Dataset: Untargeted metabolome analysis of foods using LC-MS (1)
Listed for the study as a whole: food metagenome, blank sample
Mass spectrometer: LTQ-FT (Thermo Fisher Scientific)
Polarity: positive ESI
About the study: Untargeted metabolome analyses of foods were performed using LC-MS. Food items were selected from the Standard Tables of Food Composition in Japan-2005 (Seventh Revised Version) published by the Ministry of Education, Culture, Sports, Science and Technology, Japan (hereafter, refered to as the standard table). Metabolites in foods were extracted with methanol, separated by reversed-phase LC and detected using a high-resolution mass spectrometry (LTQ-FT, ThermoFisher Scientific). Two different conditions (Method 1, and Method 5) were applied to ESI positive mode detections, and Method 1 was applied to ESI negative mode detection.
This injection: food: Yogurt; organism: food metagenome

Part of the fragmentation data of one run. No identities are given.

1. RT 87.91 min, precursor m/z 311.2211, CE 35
strong (>30%): 293.168
medium (5-30%): 197.029 252.945 275.218
weak (<5%): 128.824 169.198 171.084 180.986 211.236 237.229 239.202 257.020 270.148 283.129

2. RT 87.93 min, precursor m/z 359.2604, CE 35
strong (>30%): 251.216 341.243
medium (5-30%): 265.199
weak (<5%): 135.126 159.046 233.182 239.171 313.044 323.323 328.108

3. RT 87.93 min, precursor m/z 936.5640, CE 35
strong (>30%): 919.095
medium (5-30%): 311.249 373.268 416.865 683.407 831.273
weak (<5%): 298.859 309.190 489.023 495.478 505.419 637.553 815.437 882.438

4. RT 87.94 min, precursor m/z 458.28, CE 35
strong (>30%): 440.319 441.116
medium (5-30%): 142.971 203.969 252.962 307.888 317.126 347.323 381.244 398.277 400.741 408.035 409.014 411.962

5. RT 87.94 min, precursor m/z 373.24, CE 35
strong (>30%): 355.245
medium (5-30%): 197.052 243.129 260.794 265.178 273.196 279.161 281.300 283.162 299.340 327.153 337.228 354.329 356.237

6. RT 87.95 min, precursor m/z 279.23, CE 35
strong (>30%): 243.293 261.238
medium (5-30%): 94.929 149.109 161.148 165.166 167.097 169.192 175.170 186.913 189.189 203.225 221.105 235.013

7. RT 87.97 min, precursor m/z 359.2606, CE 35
strong (>30%): 341.203
medium (5-30%): 247.281 251.197 265.329 323.344
weak (<5%): 186.971 310.050 328.027

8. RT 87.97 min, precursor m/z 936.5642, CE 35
strong (>30%): 919.203
medium (5-30%): 358.794 402.747 411.106 416.705 427.280 445.342 563.806 655.401 751.784 768.771 881.299 890.705 899.202

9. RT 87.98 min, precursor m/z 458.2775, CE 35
strong (>30%): 356.873 412.280 422.437 439.678 440.373
medium (5-30%): 152.981 207.007 266.299 325.138 353.234 373.071 401.247 402.117 410.723

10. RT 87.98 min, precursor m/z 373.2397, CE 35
strong (>30%): 355.246
medium (5-30%): 211.056 257.235 279.189 280.949 283.310 296.257 337.129
weak (<5%): 153.134 173.081 187.147 284.930 342.405 356.401

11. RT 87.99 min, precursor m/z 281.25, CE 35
strong (>30%): 245.205 263.185
medium (5-30%): 139.134 155.075 168.993 183.076 189.197 199.177 205.097 221.119 223.226 235.189 239.213
weak (<5%): 165.197

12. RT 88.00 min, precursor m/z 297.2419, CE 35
strong (>30%): 279.207
medium (5-30%): 239.163
weak (<5%): 183.014 197.064 198.965 209.230 211.050 233.159 237.249 251.200 261.182

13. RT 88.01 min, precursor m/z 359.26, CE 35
strong (>30%): 341.294
medium (5-30%): 251.298 265.210
weak (<5%): 187.099 221.280 247.147 269.243 291.094 315.354 323.309

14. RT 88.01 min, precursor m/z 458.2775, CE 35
strong (>30%): 409.353 412.376 421.173 439.746 440.526
medium (5-30%): 181.231 225.191 237.204 367.433 381.338 398.058 414.281 427.088 441.319

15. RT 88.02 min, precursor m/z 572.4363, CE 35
strong (>30%): 415.313 555.387
medium (5-30%): 467.362 537.373 553.700
weak (<5%): 221.077 397.184 487.866 509.384 511.146

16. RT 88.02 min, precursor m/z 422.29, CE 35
strong (>30%): 265.255 372.775 381.260 404.332
medium (5-30%): 151.025 243.183 306.130 326.679 337.286 355.382 369.458 376.037 387.165 391.184

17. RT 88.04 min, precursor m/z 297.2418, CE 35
strong (>30%): 279.229
medium (5-30%): 239.067 261.213
weak (<5%): 152.960 183.037 197.026 211.169 233.236 243.257

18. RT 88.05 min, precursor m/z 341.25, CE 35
strong (>30%): 323.348
weak (<5%): 247.260 299.312 305.329

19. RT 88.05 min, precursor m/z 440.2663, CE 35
strong (>30%): 422.153 423.258
medium (5-30%): 148.899 220.939 245.131 249.081 294.342 328.283 346.352 353.278 387.092 394.437 397.358 405.273

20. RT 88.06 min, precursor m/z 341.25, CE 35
strong (>30%): 325.262
medium (5-30%): 123.008
weak (<5%): 109.067 111.004 189.189 215.211 301.330 307.216

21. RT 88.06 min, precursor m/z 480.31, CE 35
strong (>30%): 339.253 462.220
medium (5-30%): 463.125
weak (<5%): 265.210 333.237 413.026 419.291 431.123

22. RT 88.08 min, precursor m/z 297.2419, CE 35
strong (>30%): 279.185
medium (5-30%): 239.129 251.280 261.230
weak (<5%): 182.910 197.057 211.069 213.139 221.132 225.121 233.235 237.220 243.141

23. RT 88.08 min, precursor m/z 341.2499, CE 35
strong (>30%): 323.287
weak (<5%): 187.132 247.249 299.195 305.294

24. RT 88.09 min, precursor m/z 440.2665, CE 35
strong (>30%): 202.968 404.887 422.249
medium (5-30%): 135.057 166.878 171.134 226.213 259.008 317.329 385.921 386.959 394.143 395.696 399.114

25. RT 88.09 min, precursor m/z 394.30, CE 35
strong (>30%): 160.934 184.823 243.087 258.810 314.325 324.139 327.372 352.753 359.156 376.308 377.282
medium (5-30%): 212.935 296.201 332.233

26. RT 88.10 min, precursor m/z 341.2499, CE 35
strong (>30%): 325.283
weak (<5%): 307.358

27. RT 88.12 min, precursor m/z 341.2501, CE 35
strong (>30%): 323.284
weak (<5%): 149.081 157.059 247.135 305.353

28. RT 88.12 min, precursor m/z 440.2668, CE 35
strong (>30%): 353.310 405.120 421.952 423.226
medium (5-30%): 147.174 179.073 187.032 285.278 366.059 367.305 377.352 395.773 402.324 416.920

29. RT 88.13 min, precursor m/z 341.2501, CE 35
strong (>30%): 325.182
medium (5-30%): 301.268
weak (<5%): 273.155 307.315

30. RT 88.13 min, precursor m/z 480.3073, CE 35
strong (>30%): 339.344 462.231
medium (5-30%): 418.965 463.290
weak (<5%): 327.047 420.163 470.830

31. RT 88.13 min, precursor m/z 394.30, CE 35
strong (>30%): 140.958 211.176 259.139 306.206 308.858 319.983 341.131 345.186 359.022 363.019 377.325 379.960
medium (5-30%): 212.098 326.992

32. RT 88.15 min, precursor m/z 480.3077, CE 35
strong (>30%): 461.759 462.399
medium (5-30%): 419.136 463.336
weak (<5%): 213.062 216.133 320.997 369.288 374.176 413.091 434.442 438.911

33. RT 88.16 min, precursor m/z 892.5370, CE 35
strong (>30%): 875.484
medium (5-30%): 265.229 341.328 445.264 533.380 549.185 683.605 771.557 787.490 831.525 874.820
weak (<5%): 593.003 593.661 761.762

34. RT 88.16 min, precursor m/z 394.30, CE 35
strong (>30%): 341.363 353.257 359.249 376.367 377.294
medium (5-30%): 185.148 213.052 218.109 281.250 283.217 291.344 323.322 343.251 352.370

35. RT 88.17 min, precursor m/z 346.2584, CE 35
strong (>30%): 279.304 328.208 329.052
medium (5-30%): 122.916 149.155 151.172 172.908 261.156 293.275 297.323 300.240 309.808 310.702 315.114

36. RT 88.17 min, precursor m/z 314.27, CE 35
strong (>30%): 297.235
medium (5-30%): 295.998
weak (<5%): 183.161 265.335 272.991 278.260 279.294 283.140

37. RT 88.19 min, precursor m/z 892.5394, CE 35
strong (>30%): 875.278
medium (5-30%): 327.324 353.368 373.037 771.016 788.534 813.155 820.220
weak (<5%): 270.978 374.663 415.650 593.136 817.280 826.325

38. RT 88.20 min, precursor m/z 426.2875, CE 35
strong (>30%): 408.194
medium (5-30%): 131.040 134.978 325.035 332.286 339.249 370.696 377.346 389.417 390.429 391.666 409.304
weak (<5%): 296.275 398.686

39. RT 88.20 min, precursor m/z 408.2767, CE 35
strong (>30%): 140.976 390.171
medium (5-30%): 125.060 151.174 179.075 196.998 221.178 261.009 284.991 299.009 305.293 358.348 362.421 363.719

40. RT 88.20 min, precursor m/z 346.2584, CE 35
strong (>30%): 169.131 279.277 310.176 315.073 328.078 329.034 337.859
medium (5-30%): 133.073 151.003 162.998 183.166 243.112 251.297 293.236

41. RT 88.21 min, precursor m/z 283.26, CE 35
strong (>30%): 247.259 265.169
medium (5-30%): 96.905 100.917 135.052 149.102 151.061 183.062 191.159 224.906
weak (<5%): 108.912 139.136 171.188 177.012

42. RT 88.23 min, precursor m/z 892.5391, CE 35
strong (>30%): 875.048
medium (5-30%): 373.160 396.858 447.004 593.400 681.187 771.598 860.393
weak (<5%): 500.211 573.771 637.098 655.315 683.134 699.341

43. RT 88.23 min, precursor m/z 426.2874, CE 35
strong (>30%): 235.167 380.371 385.198 391.313 408.023 409.210
medium (5-30%): 201.085 267.114 350.323 377.214 381.378 390.315 394.178 395.341

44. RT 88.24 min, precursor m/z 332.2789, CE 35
strong (>30%): 279.288 314.086 314.984
medium (5-30%): 173.106 197.175 209.032 239.034 261.320 283.325 287.036 287.939 296.848 301.053 322.815

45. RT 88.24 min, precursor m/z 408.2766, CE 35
strong (>30%): 359.004 367.145 390.227
medium (5-30%): 132.921 203.079 212.824 246.993 265.219 276.063 281.254 373.007 376.785 389.390 391.430

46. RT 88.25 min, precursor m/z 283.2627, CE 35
strong (>30%): 265.143
medium (5-30%): 100.949 114.962 121.043 122.991 191.182 225.059 247.240
weak (<5%): 133.132 148.993 169.206 194.989 213.070 241.862

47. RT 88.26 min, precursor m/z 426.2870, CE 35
strong (>30%): 408.069 409.281
medium (5-30%): 254.994 263.277 325.756 326.396 339.132 355.406 356.925 366.988 381.060 390.389 391.096 395.237

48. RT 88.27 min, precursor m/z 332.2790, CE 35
strong (>30%): 279.207 314.244 315.237
medium (5-30%): 169.143 177.850 183.151 238.175 239.282 254.852 283.013 284.263 296.034 297.182 311.204

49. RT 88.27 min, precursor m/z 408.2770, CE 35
strong (>30%): 164.063 168.999 390.444
medium (5-30%): 173.116 174.990 229.057 261.992 313.124 318.790 341.269 354.348 359.263 362.356 379.738

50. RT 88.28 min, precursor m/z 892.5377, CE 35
strong (>30%): 875.465 876.388
medium (5-30%): 353.163 550.203 596.311 620.939 637.241 655.702 744.536 771.379 772.557 832.163 847.200 863.829

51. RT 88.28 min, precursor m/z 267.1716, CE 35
strong (>30%): 154.897 210.992
medium (5-30%): 98.909 249.193
weak (<5%): 109.062

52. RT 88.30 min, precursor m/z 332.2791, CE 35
strong (>30%): 279.226 314.134 315.082
medium (5-30%): 155.083 163.076 194.865 207.244 214.065 215.049 218.243 263.122 283.014 296.987 306.055

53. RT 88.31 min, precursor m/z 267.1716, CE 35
strong (>30%): 210.992
medium (5-30%): 154.938 249.161

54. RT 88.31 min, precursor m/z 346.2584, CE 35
strong (>30%): 279.153 328.196
medium (5-30%): 150.922 166.911 173.112 183.098 203.062 223.158 275.076 297.051 299.140 310.385 315.325 329.138

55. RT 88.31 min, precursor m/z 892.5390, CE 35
strong (>30%): 875.390 876.289
medium (5-30%): 309.176 373.137 682.242 709.792 771.266 772.492 788.132
weak (<5%): 313.387 417.257 597.191 685.393 737.985

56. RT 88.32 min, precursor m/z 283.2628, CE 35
strong (>30%): 247.134 265.164
medium (5-30%): 135.048 149.192 163.036 168.987 177.151 213.175 225.059
weak (<5%): 100.868 114.946 155.110 183.057 219.059

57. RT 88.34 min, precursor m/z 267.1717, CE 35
strong (>30%): 210.930
medium (5-30%): 98.854 154.835 249.237

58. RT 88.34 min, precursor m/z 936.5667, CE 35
strong (>30%): 919.425
medium (5-30%): 397.297 632.562 815.387
weak (<5%): 373.088 416.844 463.063 487.277 535.388 684.630 732.123 752.260 844.458 868.673

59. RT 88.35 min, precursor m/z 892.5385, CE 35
strong (>30%): 875.376 876.431
medium (5-30%): 374.280 417.227 451.079 550.087 681.053 728.378 732.709 832.206 833.591 847.551 855.308 857.859

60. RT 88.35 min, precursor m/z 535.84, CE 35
strong (>30%): 252.188 309.145 351.309 363.889 463.241 499.471 505.661 517.433 526.945
medium (5-30%): 413.149 431.421 445.944 473.767 500.286

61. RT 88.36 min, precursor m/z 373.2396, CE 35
strong (>30%): 355.232
medium (5-30%): 172.975 279.189 281.170 337.258 341.959
weak (<5%): 161.106 174.893 265.325 271.282 297.286 313.071 324.147 329.378

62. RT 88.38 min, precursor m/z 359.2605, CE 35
strong (>30%): 251.179 341.297
medium (5-30%): 247.278 265.315 315.310
weak (<5%): 173.086 255.234 323.380

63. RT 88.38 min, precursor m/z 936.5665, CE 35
strong (>30%): 919.408
medium (5-30%): 373.287 443.288 603.081
weak (<5%): 309.326 311.047 460.860 515.316 637.389 727.471 918.771

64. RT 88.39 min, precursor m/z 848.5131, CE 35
strong (>30%): 831.430
medium (5-30%): 353.031 373.162 441.257 549.219 552.506 593.273 611.540 681.173 727.262 727.910 743.289 787.187 830.059

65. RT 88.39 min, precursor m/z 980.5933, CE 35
strong (>30%): 963.363
medium (5-30%): 293.269 353.015 357.292 373.111 441.654 464.971 593.584 813.460 859.453 875.182 919.203 920.499 924.306

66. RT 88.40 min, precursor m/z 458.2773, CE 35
strong (>30%): 169.130 245.185 307.255 330.760 344.043 352.096 408.965 440.524
medium (5-30%): 235.246 237.119 441.222

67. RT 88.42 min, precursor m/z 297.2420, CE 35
strong (>30%): 279.206
medium (5-30%): 197.088 239.189 261.150
weak (<5%): 183.159 211.068 221.178 233.265 237.179 243.124

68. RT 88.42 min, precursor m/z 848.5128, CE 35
strong (>30%): 831.308
medium (5-30%): 419.053 463.351 681.669 727.329
weak (<5%): 222.807 271.290 359.128 373.276 484.957 529.383 593.172 619.239 699.207

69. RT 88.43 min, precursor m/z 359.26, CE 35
strong (>30%): 341.282
medium (5-30%): 251.261 265.291
weak (<5%): 169.221 186.971 247.197 273.037 310.386 315.164 323.129

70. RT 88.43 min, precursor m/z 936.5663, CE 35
strong (>30%): 919.403
medium (5-30%): 373.419 396.821 463.552 549.368 569.030 593.090 606.356 639.239 725.403 831.479 918.338
weak (<5%): 461.244 655.100

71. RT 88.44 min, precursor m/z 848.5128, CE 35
strong (>30%): 417.131 831.476 832.492
medium (5-30%): 251.024 313.297 425.657 637.199 788.053
weak (<5%): 268.249 309.087 445.330 666.149 793.924

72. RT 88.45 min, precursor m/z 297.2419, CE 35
strong (>30%): 279.189
medium (5-30%): 239.136
weak (<5%): 196.989 211.114 221.228 237.195 243.187 251.164 261.209

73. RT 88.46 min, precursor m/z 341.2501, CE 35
strong (>30%): 323.264
weak (<5%): 169.040 305.281

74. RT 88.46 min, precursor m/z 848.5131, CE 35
strong (>30%): 831.332
medium (5-30%): 311.034 313.343 727.302 787.138
weak (<5%): 328.978 416.870 441.305 549.382 558.996 593.456 699.269 743.202 804.162

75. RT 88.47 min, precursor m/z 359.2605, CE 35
strong (>30%): 341.236
medium (5-30%): 251.205 265.310
weak (<5%): 247.162 323.229 342.201

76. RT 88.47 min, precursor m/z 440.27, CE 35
strong (>30%): 422.345
medium (5-30%): 174.982 217.199 245.285 261.167 306.895 329.100 353.367 377.887 379.434 393.752 409.377 423.420 431.194

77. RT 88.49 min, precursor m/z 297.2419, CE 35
strong (>30%): 279.175
medium (5-30%): 239.133
weak (<5%): 183.056 211.178 237.218 254.954 257.138 261.121

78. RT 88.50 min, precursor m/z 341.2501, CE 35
strong (>30%): 323.247
weak (<5%): 247.244 305.311

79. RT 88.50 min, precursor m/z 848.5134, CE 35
strong (>30%): 831.289 832.326
medium (5-30%): 373.303 727.203 728.499 787.129
weak (<5%): 251.224 357.344 455.303 611.321 620.940 769.666 813.172 832.958

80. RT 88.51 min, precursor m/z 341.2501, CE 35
strong (>30%): 325.353
medium (5-30%): 271.246 324.692
weak (<5%): 293.845 301.241 307.316

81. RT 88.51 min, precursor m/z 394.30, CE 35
strong (>30%): 155.199 341.204 345.376 353.230 358.910 375.673 376.401
medium (5-30%): 250.034 377.022

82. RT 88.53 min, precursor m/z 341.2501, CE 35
strong (>30%): 323.282
medium (5-30%): 247.266
weak (<5%): 305.215

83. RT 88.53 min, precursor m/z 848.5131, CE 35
strong (>30%): 831.355 832.425
medium (5-30%): 309.010 353.115 373.280 656.134 728.205 743.589
weak (<5%): 293.287 416.996 515.571 549.951 725.192 808.746

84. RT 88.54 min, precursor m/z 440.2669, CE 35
strong (>30%): 421.408 422.322
medium (5-30%): 147.092 173.156 175.014 199.200 203.049 339.379 353.284 366.047 377.377 396.150 405.111 423.265

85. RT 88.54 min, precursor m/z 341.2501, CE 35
strong (>30%): 325.177
medium (5-30%): 271.291 301.257
weak (<5%): 135.027 247.006 294.095 307.337

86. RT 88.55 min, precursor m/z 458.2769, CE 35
strong (>30%): 440.168 441.024
medium (5-30%): 163.079 207.119 229.220 248.220 314.246 367.110 387.984 409.317 412.332 416.998 423.226 449.500

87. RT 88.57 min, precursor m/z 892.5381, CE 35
strong (>30%): 875.416
medium (5-30%): 309.094 417.152 577.448 637.176 699.426 727.486 771.327
weak (<5%): 359.207 489.217 593.464 667.175 769.726 813.320

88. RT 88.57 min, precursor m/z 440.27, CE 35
strong (>30%): 421.905
medium (5-30%): 177.034 217.057 330.703 339.304 391.117 399.304 404.071 404.685 409.387 423.115
weak (<5%): 126.994 256.166 387.025

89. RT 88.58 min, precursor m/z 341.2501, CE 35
strong (>30%): 325.223
medium (5-30%): 271.123 307.206

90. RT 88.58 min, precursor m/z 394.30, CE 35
strong (>30%): 358.175 363.048 364.216 365.932 376.269 377.356
medium (5-30%): 199.085 246.828 253.161 265.136 294.231 303.255 313.375 347.262

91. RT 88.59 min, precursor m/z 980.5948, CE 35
strong (>30%): 916.482 963.181
medium (5-30%): 295.368 309.326 484.906 674.639 769.488 812.086 827.800 857.274 920.003 933.826 961.977
